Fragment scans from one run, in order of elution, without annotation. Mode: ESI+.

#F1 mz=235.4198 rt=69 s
105.123 <8>, 117.122 <6>, 119.126 <5>, 131.107 <15>, 133.109 <7>, 135.094 <4>, 137.095 <4>, 139.055 <7>, 144.123 <9>, 147.097 <29>, 151.101 <9>, 157.092 <30>, 159.126 <100>, 161.120 <10>, 175.110 <42>, 176.141 <28>, 179.146 <7>, 185.079 <37>, 189.089 <65>, 191.123 <56>, 193.049 <15>, 202.053 <8>, 203.050 <48>, 205.103 <4>, 207.109 <27>, 215.073 <21>, 216.001 <4>, 217.077 <19>

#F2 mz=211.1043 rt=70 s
103.054 <18>, 104.930 <14>, 106.049 <9>, 107.083 <11>, 113.084 <19>, 119.023 <18>, 123.111 <11>, 125.084 <21>, 129.084 <10>, 133.115 <18>, 135.130 <13>, 141.059 <14>, 149.060 <22>, 151.170 <10>, 152.990 <10>, 160.897 <12>, 163.056 <9>, 166.984 <64>, 167.139 <35>, 168.965 <18>, 175.060 <71>, 181.087 <30>, 183.159 <35>, 191.008 <90>, 191.834 <14>, 192.141 <10>, 193.004 <100>, 193.154 <13>

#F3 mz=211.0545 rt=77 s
105.083 <14>, 107.109 <5>, 109.046 <10>, 121.084 <5>, 123.102 <9>, 132.901 <5>, 133.143 <5>, 135.169 <17>, 137.089 <10>, 138.146 <5>, 141.021 <5>, 148.045 <12>, 149.022 <5>, 153.084 <7>, 161.021 <5>, 163.003 <8>, 163.150 <6>, 165.078 <13>, 167.114 <78>, 168.990 <6>, 169.991 <11>, 175.055 <41>, 176.940 <8>, 181.112 <14>, 191.003 <100>, 191.990 <12>, 193.072 <66>, 194.083 <6>

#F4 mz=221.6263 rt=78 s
105.116 <9>, 107.084 <23>, 111.026 <60>, 119.101 <27>, 120.144 <12>, 133.084 <31>, 136.977 <15>, 147.177 <29>, 155.928 <20>, 159.144 <20>, 163.051 <18>, 165.035 <100>, 170.022 <11>, 175.057 <16>, 177.040 <21>, 179.209 <18>, 179.990 <19>, 182.960 <10>, 185.141 <11>, 191.115 <9>, 191.995 <8>, 193.066 <38>, 194.053 <14>, 198.990 <10>, 200.835 <26>, 203.158 <93>, 204.011 <34>, 204.991 <27>

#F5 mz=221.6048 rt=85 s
111.116 <100>, 121.151 <8>, 125.083 <3>, 137.052 <3>, 141.085 <8>, 143.022 <12>, 145.084 <7>, 161.082 <3>, 163.110 <22>, 165.105 <21>, 166.022 <14>, 167.036 <10>, 173.990 <6>, 175.030 <11>, 185.020 <11>, 186.053 <14>, 187.053 <11>, 191.116 <27>, 193.045 <41>, 193.959 <5>, 197.991 <24>, 201.123 <8>, 203.071 <90>

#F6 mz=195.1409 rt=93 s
107.140 <18>, 117.139 <13>, 118.984 <37>, 133.990 <11>, 139.084 <14>, 150.975 <27>, 151.190 <13>, 153.991 <13>, 154.859 <20>, 156.991 <43>, 157.896 <15>, 161.053 <58>, 163.147 <51>, 164.990 <81>, 165.169 <82>, 175.117 <100>, 176.211 <28>, 177.115 <35>, 178.990 <74>

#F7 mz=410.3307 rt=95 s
134.102 <7>, 162.086 <32>, 163.127 <6>, 190.064 <68>, 191.054 <8>, 283.129 <100>, 284.164 <21>, 287.961 <2>, 289.073 <17>, 336.101 <2>, 363.133 <3>, 364.055 <2>, 372.959 <3>, 375.077 <3>, 379.130 <3>, 381.211 <3>, 390.966 <8>, 391.230 <4>, 391.940 <3>, 393.062 <3>, 394.135 <4>

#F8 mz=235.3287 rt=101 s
117.067 <7>, 119.089 <16>, 131.100 <16>, 133.110 <10>, 135.055 <5>, 139.044 <7>, 141.021 <7>, 144.054 <10>, 147.109 <42>, 149.024 <5>, 151.090 <10>, 157.079 <32>, 159.137 <100>, 161.083 <19>, 165.122 <6>, 174.120 <6>, 175.108 <47>, 176.106 <42>, 179.125 <18>, 185.071 <37>, 189.132 <83>, 191.113 <83>, 193.026 <19>, 202.122 <5>, 203.114 <66>, 207.092 <28>, 215.037 <5>, 217.055 <25>

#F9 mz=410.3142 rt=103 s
134.113 <12>, 145.124 <2>, 162.065 <39>, 163.092 <7>, 190.040 <54>, 191.075 <5>, 283.147 <100>, 284.161 <16>, 287.177 <2>, 288.163 <2>, 289.072 <26>, 289.902 <3>, 290.190 <3>, 337.274 <2>, 348.047 <2>, 354.985 <5>, 375.041 <4>, 380.257 <2>, 390.137 <6>, 391.136 <10>, 392.051 <5>, 392.959 <4>, 393.229 <3>

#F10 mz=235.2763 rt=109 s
105.027 <8>, 108.977 <7>, 117.088 <8>, 119.096 <13>, 131.127 <17>, 133.077 <11>, 139.057 <11>, 144.109 <19>, 147.135 <36>, 149.055 <12>, 151.130 <19>, 157.091 <45>, 159.092 <98>, 161.068 <17>, 162.087 <6>, 167.048 <6>, 175.088 <68>, 176.082 <33>, 179.078 <14>, 185.074 <53>, 189.120 <89>, 191.128 <100>, 193.072 <17>, 202.091 <8>, 203.085 <63>, 205.110 <10>, 207.110 <33>, 217.105 <30>

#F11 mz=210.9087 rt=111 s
122.108 <8>, 122.999 <36>, 123.111 <12>, 137.183 <29>, 138.959 <13>, 141.015 <23>, 147.041 <44>, 153.116 <12>, 161.095 <25>, 162.866 <24>, 163.188 <21>, 165.213 <9>, 167.039 <100>, 174.959 <24>, 181.069 <51>, 183.178 <15>, 183.990 <13>, 191.075 <92>, 192.040 <35>, 193.005 <49>

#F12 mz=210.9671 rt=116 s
107.022 <4>, 119.022 <22>, 123.120 <31>, 132.906 <7>, 133.119 <34>, 134.963 <13>, 140.993 <34>, 149.039 <21>, 149.972 <16>, 153.070 <8>, 160.982 <10>, 164.022 <3>, 164.992 <11>, 165.175 <6>, 167.064 <17>, 168.116 <16>, 175.045 <15>, 177.170 <22>, 191.030 <100>, 191.857 <21>, 192.976 <42>, 193.867 <5>

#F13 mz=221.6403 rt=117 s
108.084 <38>, 111.058 <100>, 112.024 <23>, 143.053 <25>, 147.102 <77>, 160.927 <14>, 161.190 <19>, 162.993 <58>, 165.023 <62>, 165.959 <19>, 175.084 <57>, 178.210 <30>, 181.085 <24>, 182.841 <20>, 185.021 <14>, 191.068 <70>, 193.021 <21>, 193.959 <15>, 201.053 <41>, 201.991 <29>, 203.226 <87>, 203.900 <14>, 204.901 <52>, 209.209 <33>, 211.959 <22>

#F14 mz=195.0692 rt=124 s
115.051 <15>, 117.022 <36>, 127.160 <14>, 135.053 <10>, 137.116 <8>, 151.015 <55>, 154.985 <25>, 164.949 <11>, 166.083 <20>, 171.022 <19>, 173.866 <41>, 175.180 <69>, 177.013 <100>

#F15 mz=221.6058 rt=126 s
111.091 <69>, 131.897 <21>, 133.137 <38>, 137.059 <24>, 137.174 <7>, 145.116 <20>, 151.022 <22>, 162.178 <16>, 163.083 <24>, 165.100 <43>, 173.050 <12>, 175.114 <9>, 177.214 <35>, 178.177 <7>, 178.960 <7>, 192.102 <38>, 193.062 <24>, 202.020 <7>, 202.216 <7>, 203.223 <100>, 203.843 <9>, 203.994 <8>

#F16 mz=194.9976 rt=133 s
105.075 <81>, 116.106 <50>, 117.079 <100>, 119.053 <62>, 129.929 <19>, 133.020 <17>, 148.928 <17>, 151.088 <17>, 163.022 <44>, 165.025 <92>, 165.175 <67>, 170.053 <25>, 174.996 <28>, 175.194 <61>, 177.007 <73>, 178.803 <24>

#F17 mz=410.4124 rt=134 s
134.090 <11>, 162.085 <27>, 163.039 <5>, 189.202 <2>, 190.027 <63>, 191.077 <6>, 231.204 <3>, 267.124 <3>, 283.137 <100>, 284.152 <24>, 289.065 <24>, 312.112 <2>, 336.071 <4>, 364.054 <3>, 365.105 <2>, 379.210 <3>, 381.991 <12>, 383.000 <10>, 384.067 <2>, 390.121 <2>, 391.102 <7>, 392.047 <6>, 393.060 <3>

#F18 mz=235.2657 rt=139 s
117.074 <7>, 119.117 <12>, 131.084 <20>, 133.131 <8>, 135.035 <5>, 139.035 <10>, 142.133 <6>, 144.075 <11>, 147.070 <25>, 149.096 <6>, 151.088 <12>, 157.095 <21>, 159.123 <92>, 161.143 <14>, 165.104 <7>, 174.023 <9>, 175.071 <59>, 176.119 <39>, 179.106 <18>, 185.089 <39>, 189.149 <100>, 189.904 <5>, 191.118 <58>, 193.046 <24>, 203.052 <50>, 207.093 <23>, 215.044 <5>, 217.097 <22>

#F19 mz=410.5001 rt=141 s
134.100 <5>, 162.092 <19>, 163.076 <3>, 190.067 <58>, 191.095 <7>, 217.139 <4>, 283.155 <100>, 284.143 <19>, 289.070 <20>, 290.161 <3>, 336.161 <3>, 363.016 <2>, 363.865 <2>, 379.228 <3>, 381.991 <8>, 383.057 <8>, 391.146 <9>, 392.103 <5>, 393.245 <3>

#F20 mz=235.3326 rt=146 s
117.114 <7>, 119.106 <9>, 131.126 <26>, 133.120 <17>, 135.096 <6>, 139.046 <11>, 141.130 <6>, 144.120 <8>, 147.112 <32>, 149.117 <7>, 151.093 <17>, 157.086 <45>, 159.078 <100>, 161.087 <10>, 165.088 <7>, 174.043 <11>, 175.139 <70>, 176.131 <30>, 179.082 <15>, 185.075 <59>, 189.131 <73>, 191.109 <71>, 193.100 <17>, 202.096 <7>, 203.080 <52>, 205.002 <8>, 207.101 <26>, 217.089 <30>

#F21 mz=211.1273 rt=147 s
109.084 <6>, 115.011 <6>, 119.005 <7>, 120.929 <12>, 123.018 <16>, 133.069 <33>, 137.025 <6>, 139.163 <12>, 141.022 <24>, 143.177 <9>, 145.054 <20>, 149.027 <19>, 151.071 <55>, 153.117 <9>, 155.022 <7>, 161.006 <15>, 163.020 <8>, 164.082 <10>, 166.135 <9>, 167.049 <96>, 175.045 <20>, 181.945 <10>, 182.215 <8>, 183.144 <21>, 191.067 <100>, 191.999 <57>, 193.045 <92>, 195.051 <16>

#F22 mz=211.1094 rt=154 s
107.020 <7>, 119.147 <7>, 123.138 <38>, 133.166 <19>, 135.051 <26>, 136.084 <7>, 141.046 <17>, 145.084 <24>, 151.028 <68>, 151.927 <17>, 152.989 <23>, 161.084 <20>, 165.052 <6>, 167.195 <85>, 175.147 <75>, 179.079 <18>, 181.209 <14>, 182.056 <10>, 182.961 <10>, 183.193 <7>, 191.038 <100>, 191.912 <51>, 192.170 <14>, 193.097 <93>, 194.146 <9>, 199.897 <12>

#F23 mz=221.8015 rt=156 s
111.096 <31>, 119.085 <9>, 123.123 <12>, 125.020 <18>, 133.053 <18>, 145.084 <11>, 147.071 <24>, 152.991 <22>, 161.171 <33>, 163.067 <22>, 164.985 <26>, 175.041 <41>, 175.971 <11>, 177.040 <23>, 178.080 <17>, 179.021 <36>, 180.099 <20>, 183.147 <14>, 190.990 <20>, 193.023 <36>, 198.828 <75>, 202.068 <36>, 202.823 <14>, 203.137 <82>, 204.062 <100>, 205.086 <13>

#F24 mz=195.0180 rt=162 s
127.084 <5>, 133.174 <6>, 137.027 <24>, 147.053 <9>, 151.060 <100>, 161.053 <12>, 165.108 <30>, 166.026 <15>, 166.184 <5>, 175.081 <32>, 176.202 <5>, 177.029 <26>

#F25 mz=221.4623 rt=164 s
111.122 <8>, 135.115 <7>, 145.019 <2>, 147.039 <12>, 153.068 <2>, 161.104 <71>, 162.137 <11>, 162.835 <6>, 163.093 <10>, 165.086 <7>, 173.022 <3>, 175.050 <11>, 179.032 <3>, 187.959 <2>, 191.178 <3>, 192.996 <8>, 193.209 <2>, 201.086 <8>, 202.159 <100>, 202.837 <9>, 203.108 <16>, 205.006 <5>, 209.214 <3>, 219.866 <6>

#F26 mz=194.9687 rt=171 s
109.114 <4>, 123.083 <7>, 133.084 <10>, 135.084 <15>, 151.122 <100>, 151.994 <25>, 165.097 <76>, 166.116 <9>, 175.069 <33>

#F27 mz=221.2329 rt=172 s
111.136 <18>, 125.115 <3>, 148.990 <6>, 149.186 <4>, 159.178 <4>, 161.067 <50>, 163.136 <8>, 165.115 <3>, 174.084 <5>, 174.985 <9>, 178.115 <5>, 179.102 <5>, 191.083 <7>, 192.884 <4>, 201.025 <15>, 202.117 <100>, 202.804 <4>, 203.139 <16>

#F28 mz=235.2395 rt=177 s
105.029 <4>, 119.145 <16>, 131.132 <29>, 133.056 <9>, 139.022 <7>, 142.099 <5>, 144.098 <14>, 147.090 <28>, 149.088 <5>, 151.175 <7>, 157.131 <36>, 159.102 <100>, 161.064 <20>, 162.082 <7>, 165.108 <9>, 175.167 <46>, 176.089 <41>, 179.092 <14>, 185.077 <47>, 189.128 <85>, 189.987 <10>, 191.105 <76>, 193.038 <11>, 202.083 <16>, 203.085 <54>, 207.135 <32>, 215.091 <9>, 217.079 <28>

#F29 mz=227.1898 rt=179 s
105.037 <7>, 111.082 <3>, 113.094 <5>, 114.080 <7>, 123.104 <18>, 137.075 <7>, 139.075 <31>, 145.165 <4>, 147.084 <4>, 149.080 <23>, 153.013 <21>, 155.037 <18>, 163.077 <23>, 165.114 <38>, 167.093 <11>, 169.033 <8>, 171.106 <3>, 175.160 <3>, 179.222 <7>, 181.114 <14>, 183.041 <18>, 184.966 <10>, 186.892 <5>, 191.057 <52>, 197.138 <9>, 207.064 <46>, 208.034 <7>, 209.071 <100>

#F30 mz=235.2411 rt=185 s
116.999 <5>, 119.106 <12>, 129.116 <5>, 131.101 <26>, 133.124 <13>, 138.993 <9>, 144.109 <15>, 147.121 <20>, 149.137 <8>, 151.044 <17>, 157.062 <28>, 159.134 <100>, 161.058 <20>, 162.032 <6>, 165.080 <8>, 167.013 <8>, 175.060 <40>, 176.092 <26>, 177.009 <5>, 179.105 <14>, 185.078 <40>, 189.128 <66>, 191.113 <75>, 193.120 <23>, 203.100 <60>, 207.106 <25>, 215.051 <6>, 217.103 <26>

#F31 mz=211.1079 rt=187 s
119.085 <8>, 123.028 <4>, 133.047 <4>, 135.006 <5>, 136.993 <3>, 141.015 <12>, 149.093 <3>, 150.940 <6>, 162.992 <3>, 163.196 <3>, 165.044 <6>, 167.094 <20>, 169.085 <4>, 175.002 <9>, 176.988 <2>, 191.078 <15>, 192.137 <7>, 193.012 <100>, 194.063 <11>

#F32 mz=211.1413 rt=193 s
109.084 <6>, 110.115 <7>, 119.102 <7>, 123.119 <23>, 125.103 <16>, 131.046 <5>, 133.106 <10>, 137.041 <4>, 141.048 <33>, 144.928 <5>, 147.060 <13>, 149.027 <7>, 150.046 <12>, 161.004 <4>, 163.047 <10>, 163.179 <4>, 165.022 <12>, 167.038 <15>, 169.145 <10>, 175.015 <24>, 177.018 <13>, 181.104 <6>, 182.136 <9>, 183.176 <16>, 191.050 <30>, 191.862 <14>, 192.098 <5>, 193.088 <100>

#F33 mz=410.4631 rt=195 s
134.140 <6>, 156.070 <2>, 162.107 <36>, 163.126 <5>, 190.029 <59>, 191.069 <11>, 283.164 <100>, 284.128 <16>, 288.997 <24>, 289.151 <4>, 335.106 <3>, 347.090 <2>, 375.093 <2>, 379.209 <2>, 382.048 <5>, 383.979 <2>, 391.184 <12>, 392.011 <9>, 393.032 <5>, 397.838 <2>, 400.050 <3>

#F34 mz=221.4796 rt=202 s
101.080 <9>, 110.104 <8>, 111.012 <12>, 119.115 <16>, 123.114 <9>, 135.101 <8>, 136.997 <12>, 145.023 <14>, 150.959 <7>, 153.115 <14>, 159.128 <29>, 160.125 <11>, 161.146 <55>, 165.125 <58>, 172.997 <14>, 175.210 <10>, 177.964 <12>, 179.136 <29>, 189.068 <20>, 190.966 <17>, 191.958 <15>, 193.083 <17>, 200.992 <73>, 201.238 <9>, 202.065 <36>, 202.769 <29>, 203.127 <100>

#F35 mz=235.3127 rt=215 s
117.110 <8>, 119.118 <14>, 131.165 <26>, 133.116 <8>, 135.050 <6>, 138.961 <7>, 144.079 <10>, 147.120 <34>, 149.129 <8>, 151.086 <13>, 157.102 <35>, 159.102 <100>, 161.053 <20>, 165.064 <16>, 173.093 <6>, 175.067 <82>, 176.112 <39>, 179.091 <13>, 185.068 <42>, 189.097 <85>, 191.129 <79>, 193.049 <15>, 203.051 <49>, 205.087 <8>, 207.123 <21>, 215.058 <13>, 215.999 <8>, 217.070 <32>

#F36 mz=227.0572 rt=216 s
105.133 <8>, 111.130 <7>, 112.866 <10>, 113.082 <4>, 123.141 <19>, 135.145 <11>, 141.034 <5>, 149.168 <3>, 151.041 <22>, 153.075 <13>, 163.147 <12>, 165.022 <30>, 166.057 <8>, 167.051 <20>, 169.062 <80>, 173.917 <3>, 179.133 <19>, 181.209 <3>, 183.059 <31>, 190.991 <5>, 193.084 <6>, 194.053 <3>, 195.074 <14>, 207.042 <66>, 207.928 <4>, 209.114 <100>, 210.056 <8>, 220.772 <4>

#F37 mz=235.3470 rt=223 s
119.149 <11>, 121.126 <4>, 131.078 <15>, 135.080 <8>, 139.034 <10>, 144.139 <11>, 147.111 <43>, 151.059 <6>, 157.104 <32>, 159.115 <100>, 161.056 <26>, 165.083 <10>, 173.078 <5>, 175.101 <37>, 176.099 <33>, 179.121 <12>, 185.053 <45>, 187.030 <4>, 189.069 <53>, 190.040 <6>, 191.121 <81>, 193.057 <24>, 203.052 <51>, 205.112 <4>, 207.120 <25>, 215.098 <7>, 216.108 <7>, 217.083 <22>

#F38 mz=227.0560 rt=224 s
105.068 <5>, 109.052 <4>, 112.991 <6>, 114.057 <6>, 140.928 <3>, 149.069 <6>, 151.087 <15>, 152.091 <4>, 152.983 <6>, 153.180 <4>, 163.123 <12>, 165.165 <21>, 166.078 <10>, 167.136 <14>, 179.145 <8>, 181.146 <20>, 183.037 <25>, 187.053 <4>, 191.144 <5>, 193.057 <4>, 194.996 <10>, 207.073 <75>, 208.026 <13>, 209.056 <100>, 210.074 <4>

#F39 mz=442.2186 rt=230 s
350.986 <13>, 351.922 <3>, 354.027 <7>, 354.999 <4>, 362.022 <4>, 364.938 <6>, 368.972 <46>, 369.975 <8>, 379.007 <2>, 380.014 <30>, 381.003 <13>, 382.010 <3>, 394.963 <3>, 397.013 <7>, 398.004 <100>, 399.014 <23>, 400.028 <6>, 405.994 <5>, 406.994 <8>, 416.010 <20>, 416.883 <3>, 417.791 <3>, 423.971 <22>, 424.990 <21>, 426.010 <5>, 438.906 <2>

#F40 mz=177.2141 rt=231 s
133.114 <5>, 149.035 <100>, 158.886 <74>

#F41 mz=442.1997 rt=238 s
259.016 <5>, 343.998 <5>, 350.923 <10>, 352.853 <5>, 353.969 <10>, 365.033 <7>, 368.962 <40>, 377.966 <16>, 378.971 <6>, 379.995 <26>, 380.986 <10>, 383.082 <5>, 394.917 <4>, 395.937 <7>, 396.990 <6>, 398.003 <100>, 398.992 <28>, 400.041 <4>, 402.015 <3>, 405.980 <8>, 406.989 <4>, 413.045 <5>, 415.992 <25>, 421.164 <4>, 422.105 <3>, 423.031 <5>, 423.985 <28>, 424.998 <17>

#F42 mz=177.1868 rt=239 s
119.158 <9>, 156.959 <13>, 158.915 <100>, 160.835 <10>

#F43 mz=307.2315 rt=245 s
215.005 <5>, 229.008 <50>, 229.987 <4>, 243.022 <25>, 244.013 <4>, 246.988 <3>, 259.027 <4>, 260.981 <7>, 261.893 <2>, 271.023 <38>, 271.994 <5>, 287.136 <2>, 288.047 <3>, 289.016 <100>, 290.056 <11>

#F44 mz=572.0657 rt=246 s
299.013 <23>, 300.008 <29>, 301.966 <84>, 392.012 <19>, 451.077 <20>, 494.065 <25>, 494.998 <22>, 495.990 <27>, 505.997 <50>, 507.188 <21>, 508.130 <31>, 509.057 <55>, 510.049 <32>, 511.055 <100>, 512.012 <32>, 523.953 <50>, 524.983 <35>, 526.032 <21>, 535.009 <22>, 535.979 <44>, 536.997 <26>, 540.923 <89>, 541.987 <43>, 552.069 <39>, 552.995 <27>, 553.220 <34>, 553.987 <90>, 555.001 <52>

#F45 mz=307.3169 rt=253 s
215.081 <3>, 229.033 <41>, 230.051 <7>, 243.006 <26>, 244.123 <2>, 246.977 <3>, 249.028 <2>, 259.040 <9>, 261.066 <5>, 271.050 <25>, 271.991 <3>, 273.119 <4>, 288.096 <7>, 289.020 <100>, 290.012 <11>

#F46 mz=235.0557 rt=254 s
105.103 <9>, 119.094 <24>, 123.058 <9>, 131.087 <27>, 133.098 <14>, 139.019 <12>, 144.174 <12>, 147.092 <31>, 151.122 <18>, 157.111 <58>, 159.112 <80>, 161.100 <18>, 165.129 <9>, 172.995 <11>, 175.101 <100>, 176.128 <43>, 179.127 <19>, 185.091 <46>, 187.230 <10>, 189.111 <75>, 191.074 <81>, 193.097 <24>, 203.061 <45>, 205.068 <10>, 207.114 <37>, 215.092 <38>, 216.153 <8>, 217.097 <59>

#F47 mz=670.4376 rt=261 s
251.098 <2>, 561.923 <3>, 563.027 <3>, 585.817 <3>, 586.962 <4>, 603.965 <7>, 604.981 <7>, 606.041 <5>, 620.955 <2>, 621.967 <100>, 623.004 <29>, 624.034 <7>, 635.076 <7>, 636.051 <6>, 639.098 <2>, 642.304 <3>, 651.072 <3>, 651.872 <7>, 652.109 <3>, 653.047 <21>, 654.051 <3>

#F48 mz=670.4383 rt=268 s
249.084 <23>, 250.127 <15>, 441.981 <55>, 443.089 <73>, 445.025 <15>, 453.990 <12>, 466.002 <12>, 467.099 <12>, 482.044 <20>, 497.025 <100>, 498.012 <44>, 499.061 <21>, 604.062 <13>, 606.079 <16>, 607.178 <13>, 619.038 <12>, 619.999 <36>, 620.988 <15>, 621.982 <44>, 623.970 <17>, 633.036 <19>, 634.056 <18>, 636.067 <21>, 637.018 <20>, 639.007 <14>, 651.038 <66>, 652.080 <43>, 653.060 <20>

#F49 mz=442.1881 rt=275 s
243.048 <12>, 271.003 <31>, 272.092 <16>, 297.976 <10>, 327.155 <15>, 368.910 <10>, 379.061 <13>, 381.090 <13>, 382.071 <11>, 383.147 <10>, 395.078 <23>, 395.990 <12>, 397.107 <14>, 405.041 <20>, 406.113 <17>, 408.091 <12>, 409.120 <17>, 410.165 <25>, 411.080 <100>, 412.095 <34>, 413.089 <11>, 414.073 <15>, 415.206 <24>, 422.160 <25>, 423.048 <38>, 424.065 <49>, 425.224 <35>, 426.108 <12>

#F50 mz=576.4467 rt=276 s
183.148 <18>, 211.064 <37>, 212.078 <8>, 223.117 <5>, 229.095 <5>, 251.105 <43>, 252.167 <6>, 326.157 <100>, 327.127 <16>, 380.001 <5>, 427.086 <5>, 433.187 <4>, 439.250 <7>, 441.137 <4>, 461.258 <82>, 462.178 <18>, 496.060 <4>, 512.368 <4>, 515.042 <8>, 529.827 <4>, 531.071 <4>, 532.125 <6>, 540.132 <6>, 547.004 <4>, 557.149 <10>, 558.091 <13>, 558.974 <5>, 560.177 <6>

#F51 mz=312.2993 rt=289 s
115.047 <14>, 117.082 <6>, 119.124 <6>, 136.015 <5>, 137.081 <12>, 143.094 <16>, 145.036 <100>, 146.071 <10>, 159.992 <6>, 162.042 <16>, 175.114 <5>, 176.124 <8>, 177.044 <67>, 188.045 <30>, 207.000 <25>, 209.120 <5>, 211.177 <5>, 218.078 <19>, 237.069 <6>, 253.168 <8>, 268.069 <4>, 269.072 <5>, 277.205 <8>, 290.975 <6>, 293.099 <58>, 293.953 <20>, 295.112 <21>, 297.031 <5>

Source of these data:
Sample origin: Fungi
Instrument: amaZon X
Preparation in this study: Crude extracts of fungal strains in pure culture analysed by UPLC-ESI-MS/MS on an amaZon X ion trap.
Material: crude extract of pure fungal culture
Setting: root endosphere isolate
Method: UPLC-ESI-MS/MS, amaZon X
Dataset: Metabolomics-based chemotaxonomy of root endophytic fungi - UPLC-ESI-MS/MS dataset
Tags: Endophytes, Fungi
